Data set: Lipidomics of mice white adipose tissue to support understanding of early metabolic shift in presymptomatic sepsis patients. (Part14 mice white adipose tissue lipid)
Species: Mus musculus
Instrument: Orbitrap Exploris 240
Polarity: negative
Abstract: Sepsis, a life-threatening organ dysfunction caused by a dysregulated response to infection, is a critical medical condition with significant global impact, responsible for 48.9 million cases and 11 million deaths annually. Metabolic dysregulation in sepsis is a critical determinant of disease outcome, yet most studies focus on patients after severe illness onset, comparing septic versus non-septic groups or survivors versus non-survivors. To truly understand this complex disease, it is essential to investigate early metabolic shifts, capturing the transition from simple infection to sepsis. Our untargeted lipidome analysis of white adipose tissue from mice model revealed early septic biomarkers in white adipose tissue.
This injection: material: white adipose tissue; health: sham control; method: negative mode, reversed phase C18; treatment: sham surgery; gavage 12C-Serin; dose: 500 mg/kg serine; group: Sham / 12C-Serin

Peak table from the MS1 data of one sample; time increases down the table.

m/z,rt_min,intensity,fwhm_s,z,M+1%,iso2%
384.000,0.67,2.8e5,4,1,28,16
297.939,0.67,8.7e4,5,-,-,-
610.015,0.68,1.7e5,4,1,47,-
254.937,0.68,1.4e5,6,-,-,-
327.015,0.68,9.0e4,5,-,-,-
289.906,0.69,4.2e5,6,1,13,-
255.945,0.69,1.2e5,6,-,-,-
441.919,0.71,2.7e5,3,-,-,-
401.950,0.71,1.8e5,3,-,-,-
230.766,0.71,1.6e5,6,-,-,-
426.951,0.71,8.2e4,4,-,-,-
439.922,0.72,4.9e5,5,-,-,-
684.034,0.72,2.8e5,2,-,-,-
407.940,0.72,1.8e5,4,-,-,-
411.979,0.72,1.6e5,3,-,-,-
461.019,0.72,9.8e4,6,-,-,-
443.918,0.72,9.0e4,5,-,-,-
302.961,0.73,5.0e5,4,-,-,-
609.036,0.73,4.1e5,5,-,-,-
488.238,0.73,3.3e5,3,-,-,-
323.969,0.73,2.5e5,3,-,-,-
450.952,0.73,1.6e5,6,-,-,-
626.107,0.73,1.5e5,5,-,-,-
325.968,0.73,1.2e5,3,-,-,-
267.002,0.73,1.1e5,3,-,-,-
212.882,0.73,9.8e4,3,-,-,-
374.244,0.75,6.7e5,3,-,-,-
578.033,0.75,4.8e5,4,1,31,-
351.034,0.75,2.8e5,4,-,-,-
502.859,0.75,2.4e5,59,-,-,-
558.119,0.75,2.4e5,3,-,-,-
211.134,0.75,2.0e5,3,-,-,-
201.071,0.75,1.9e5,8,-,-,-
317.037,0.75,1.9e5,2,-,-,-
429.050,0.75,1.8e5,4,-,-,-
210.884,0.75,1.5e5,5,-,-,-
382.002,0.75,1.4e5,5,-,-,-
387.959,0.75,1.3e5,4,-,-,-
378.858,0.75,1.2e5,4,-,-,-
304.958,0.75,1.1e5,4,-,-,-
756.064,0.75,1.1e5,4,-,-,-
421.226,0.76,6.2e5,3,-,-,-
315.058,0.76,6.2e5,3,-,-,-
339.200,0.76,4.9e5,3,-,-,-
338.984,0.76,4.9e5,4,-,-,-
227.005,0.76,4.4e5,3,-,-,-
529.165,0.76,4.3e5,3,-,-,-
548.090,0.76,4.1e5,3,-,-,-
373.045,0.76,4.0e5,4,-,-,-
339.056,0.76,3.2e5,5,-,-,-
434.872,0.76,3.2e5,47,-,-,-
677.222,0.76,2.6e5,3,-,-,-
269.131,0.76,2.3e5,3,-,-,-
542.056,0.76,2.0e5,3,-,-,-
384.950,0.76,1.9e5,3,-,-,-
353.031,0.76,1.8e5,3,-,-,-
523.027,0.76,1.4e5,4,-,-,-
293.178,0.76,1.2e5,5,-,-,-
494.245,0.76,1.1e5,4,-,-,-
316.887,0.76,1.0e5,4,-,-,-
450.844,0.76,9.6e4,10,-,-,-
377.272,0.76,9.5e4,3,-,-,-
405.011,0.77,5.3e5,5,-,-,-
404.150,0.77,4.4e5,3,-,-,-
240.059,0.77,4.1e5,5,-,-,-
241.056,0.77,3.9e5,4,-,-,-
203.074,0.77,3.1e5,7,-,-,-
513.940,0.77,2.3e5,8,-,-,-
381.950,0.77,1.8e5,5,-,-,-
375.024,0.77,1.2e5,3,-,-,-
227.492,0.77,1.0e5,13,-,-,-
508.815,0.77,7.7e4,8,-,-,-
608.036,0.78,6.8e5,5,-,-,-
459.980,0.78,4.6e5,3,1,31,-
329.030,0.78,3.8e5,5,-,-,-
299.027,0.78,3.1e5,5,-,-,-
610.035,0.78,2.8e5,5,-,-,-
451.949,0.78,2.4e5,6,-,-,-
476.011,0.78,2.1e5,5,-,-,-
427.990,0.78,1.9e5,8,-,-,-
339.992,0.78,1.6e5,5,-,-,-
310.871,0.78,1.6e5,5,-,-,-
431.968,0.78,1.5e5,4,-,-,-
586.820,0.78,1.2e5,12,-,-,-
742.152,0.78,1.1e5,3,-,-,-
328.955,0.79,6.7e5,5,-,-,-
377.946,0.79,5.8e5,3,1,27,-
327.034,0.79,4.8e5,6,-,-,-
449.951,0.79,4.7e5,3,-,-,-
451.969,0.79,4.5e5,5,-,-,-
398.035,0.79,2.8e5,6,-,-,-
400.972,0.79,2.7e5,4,-,-,-
418.961,0.79,1.3e5,3,-,-,-
369.080,0.79,1.2e5,6,-,-,-
367.918,0.80,6.8e5,5,1,20,-
396.959,0.80,6.4e5,4,1,17,-
399.036,0.80,4.2e5,7,1,26,-
371.040,0.80,3.0e5,4,-,-,-
330.953,0.80,2.5e5,5,-,-,-
386.930,0.80,2.2e5,3,-,-,-
